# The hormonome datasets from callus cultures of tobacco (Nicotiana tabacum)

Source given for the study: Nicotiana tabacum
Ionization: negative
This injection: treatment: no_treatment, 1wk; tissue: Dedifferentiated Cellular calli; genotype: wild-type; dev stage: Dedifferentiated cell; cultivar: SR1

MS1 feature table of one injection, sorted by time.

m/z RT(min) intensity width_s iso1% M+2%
291.071 6.04 2.3e3 4 - -
291.135 6.06 1.9e4 5 - -
291.073 6.10 2.0e3 5 - -
289.051 6.11 1.0e4 3 - -
291.181 6.13 1.2e5 4 - -
289.103 6.18 3.7e3 4 - -
289.075 6.28 1.6e4 6 - -
289.138 6.28 2.3e3 4 - -
291.072 6.28 2.8e3 4 - -
291.197 6.30 1.3e3 3 - -
291.128 6.30 1.3e3 2 - -
289.051 6.30 6.7e3 5 - -
291.145 6.34 4.4e4 9 - -
291.054 6.35 7.2e3 10 - -
289.113 6.38 4.8e3 4 - -
289.036 6.39 3.4e3 3 - -
291.182 6.40 9.6e3 5 - -
289.085 6.40 1.1e4 14 - -
289.157 6.40 9.1e3 6 - -
289.061 6.43 1.4e4 4 - -
291.091 6.45 8.8e4 6 - -
290.988 6.50 2.1e3 9 - -
289.120 6.50 4.2e4 8 - -
289.130 6.52 2.1e5 6 - -
291.171 6.52 1.1e4 8 - -
289.166 6.54 6.1e5 8 - -
291.135 6.57 4.4e6 4 - -
289.051 6.58 2.9e5 6 - -
291.055 6.61 5.7e3 3 - -
289.153 6.64 2.3e3 3 - -
291.073 6.65 2.0e3 11 - -
289.075 6.67 1.0e4 9 - -
291.009 6.69 1.0e3 2 - -
288.965 6.71 4.2e3 4 - -
289.103 6.71 2.5e3 6 - -
291.099 6.75 2.9e4 5 - -
291.181 6.76 1.9e4 4 - -
289.130 6.76 4.1e5 9 - -
290.988 6.82 1.8e3 8 - -
291.096 6.88 7.7e5 4 - -
289.002 6.88 7.7e3 4 - -
289.050 6.88 3.0e3 12 - -
291.067 6.89 1.3e5 5 - -
289.075 6.90 1.5e4 4 - -
289.157 6.90 3.0e3 5 - -
291.145 6.90 1.2e5 4 - -
291.108 6.92 3.0e4 5 - -
289.104 6.93 3.3e3 6 - -
291.173 6.97 1.3e3 3 - -
289.031 7.00 2.3e3 4 - -
291.181 7.00 4.5e4 8 - -
289.112 7.03 1.5e3 3 - -
291.073 7.05 1.9e3 6 - -
290.988 7.06 1.8e3 9 - -
289.075 7.07 2.2e4 5 - -
289.120 7.10 5.4e3 10 - -
291.135 7.10 2.0e5 6 - -
289.093 7.12 3.7e4 7 - -
291.145 7.14 9.9e4 5 - -
291.099 7.14 4.2e4 4 - -
291.091 7.16 1.0e5 6 - -
289.166 7.18 2.0e5 12 - -
291.066 7.23 5.8e3 5 - -
291.123 7.23 1.0e3 3 - -
289.130 7.26 3.0e5 5 - -
291.009 7.26 2.5e3 6 - -
291.099 7.30 3.9e4 5 - -
289.062 7.33 1.7e4 29 - -
289.103 7.33 4.6e3 4 - -
289.083 7.35 1.5e4 5 - -
289.072 7.36 4.1e4 4 - -
291.126 7.36 3.4e3 5 - -
289.120 7.38 1.5e5 4 - -
289.093 7.39 8.2e4 5 - -
289.036 7.42 2.2e3 6 - -
289.166 7.47 4.2e5 4 - -
289.130 7.48 2.6e5 4 - -
291.091 7.48 1.1e5 3 - -
137.049 7.52 9.7e3 4 - -
137.052 7.52 9.1e3 4 - -
137.061 7.53 4.5e3 4 - -
137.004 7.53 2.4e3 23 - -
137.036 7.53 2.4e3 2 - -
140.986 7.54 3.8e4 2 - -
141.056 7.54 2.3e4 8 - -
136.991 7.55 1.7e3 10 - -
137.036 7.56 3.0e3 20 - -
141.017 7.56 4.3e4 34 - -
141.092 7.56 1.3e4 6 - -
140.986 7.61 3.7e4 2 - -
140.986 7.65 4.2e4 6 - -
141.019 7.65 1.5e4 71 - -
137.020 7.67 2.3e4 5 - -
141.050 7.68 1.1e4 11 - -
136.991 7.69 1.6e3 15 - -
137.029 7.71 7.1e2 3 - -
141.050 7.74 1.7e4 4 - -
137.097 7.75 1.1e3 6 - -
140.986 7.77 3.4e4 3 - -
137.024 7.82 2.4e5 19 - -
137.024 7.85 2.5e5 10 - -
140.986 7.85 3.9e4 7 - -
141.092 7.88 1.4e4 8 - -
137.061 7.90 2.2e4 6 - -
137.036 7.90 2.9e3 6 - -
137.028 7.91 3.3e3 2 - -
137.029 7.91 3.0e3 3 - -
137.097 7.95 5.0e2 3 - -
141.031 7.96 3.5e3 7 - -
141.044 7.96 1.6e3 3 - -
136.974 7.96 1.8e3 4 - -
140.994 7.99 9.2e2 4 - -
141.050 8.03 7.8e5 6 - -
137.018 8.04 2.3e3 4 - -
136.999 8.05 1.3e3 11 - -
141.045 8.06 3.2e3 3 - -
137.006 8.06 1.3e3 2 - -
137.018 8.08 5.4e3 4 - -
137.043 8.08 1.7e3 6 - -
137.041 8.08 8.3e2 2 - -
137.024 8.11 9.3e5 8 - -
137.035 8.13 2.5e3 2 - -
137.043 8.13 1.7e3 2 - -
137.035 8.17 3.0e3 4 - -
137.030 8.22 1.8e3 4 - -
140.986 8.24 4.1e4 5 - -
137.061 8.25 4.6e3 4 - -
137.036 8.26 2.8e3 6 - -
137.097 8.28 3.5e3 4 - -
141.092 8.30 1.4e4 17 - -
141.056 8.39 3.8e4 7 - -
137.029 8.43 6.9e2 3 - -
140.986 8.43 4.2e4 13 - -
137.036 8.47 2.8e3 7 - -
137.049 8.48 3.5e3 6 - -
136.999 8.48 1.6e3 7 - -
137.030 8.48 7.5e2 4 - -
137.044 8.49 1.3e3 3 - -
137.052 8.50 2.6e3 5 - -
137.097 8.56 1.3e3 8 - -
141.050 8.56 5.7e3 3 - -
137.029 8.57 6.8e2 2 - -
137.043 8.58 7.9e2 2 - -
137.004 8.62 1.6e3 10 - -
137.036 8.63 2.7e3 6 - -
141.092 8.63 1.9e4 6 - -
140.986 8.64 4.6e4 4 - -
137.036 8.66 2.8e3 3 - -
137.029 8.68 9.8e2 3 - -
347.089 8.72 7.6e3 8 - -
347.162 8.73 3.7e4 3 - -
349.025 8.74 6.9e4 4 - -
347.147 8.79 1.2e4 4 - -
349.187 8.82 8.2e5 4 - -
347.102 8.87 2.2e5 4 - -
347.172 8.88 7.6e5 8 - -
349.151 8.89 9.0e5 5 - -
347.079 8.97 1.6e4 7 - -
349.050 8.99 1.1e4 4 - -
347.125 8.99 5.9e4 4 - -
349.070 8.99 1.7e3 3 - -
347.102 9.01 2.1e5 4 - -
349.186 9.03 6.0e5 4 - -
347.114 9.05 4.4e4 5 - -
349.163 9.06 2.7e6 4 - -
347.151 9.08 2.8e3 4 - -
347.102 9.12 8.2e4 4 - -
347.135 9.13 5.7e4 8 - -
349.105 9.15 4.3e3 4 - -
346.995 9.17 8.4e4 48 - -
347.040 9.21 1.2e3 3 - -
349.094 9.22 2.9e6 4 - -
349.187 9.23 6.1e5 5 - -
347.106 9.27 8.6e3 4 - -
347.054 9.27 1.7e3 3 - -
349.178 9.31 1.2e4 8 - -
347.172 9.31 4.0e5 6 - -
349.223 9.35 1.8e3 4 - -
349.131 9.41 6.3e4 6 - -
347.125 9.41 2.4e6 5 - -
347.134 9.42 3.8e5 5 - -
349.141 9.43 1.4e4 4 - -
349.070 9.44 2.2e3 5 - -
349.163 9.45 1.6e3 5 - -
347.198 9.47 2.0e3 3 - -
347.115 9.49 5.7e5 3 - -
179.046 9.53 1.5e3 3 - -
179.108 9.56 2.4e3 5 - -
178.958 9.61 8.8e2 3 - -
179.088 9.65 1.6e4 5 - -
179.119 9.71 2.9e3 5 - -
179.046 9.72 1.8e3 5 - -
174.056 9.76 6.4e3 36 - -
179.046 9.80 1.5e3 4 - -
179.002 9.82 1.2e3 3 - -
174.085 9.84 1.0e5 5 - -
178.994 9.86 4.5e3 119 - -
179.055 9.88 1.3e4 4 - -
174.122 9.88 6.8e3 4 - -
178.978 9.90 4.2e4 28 - -
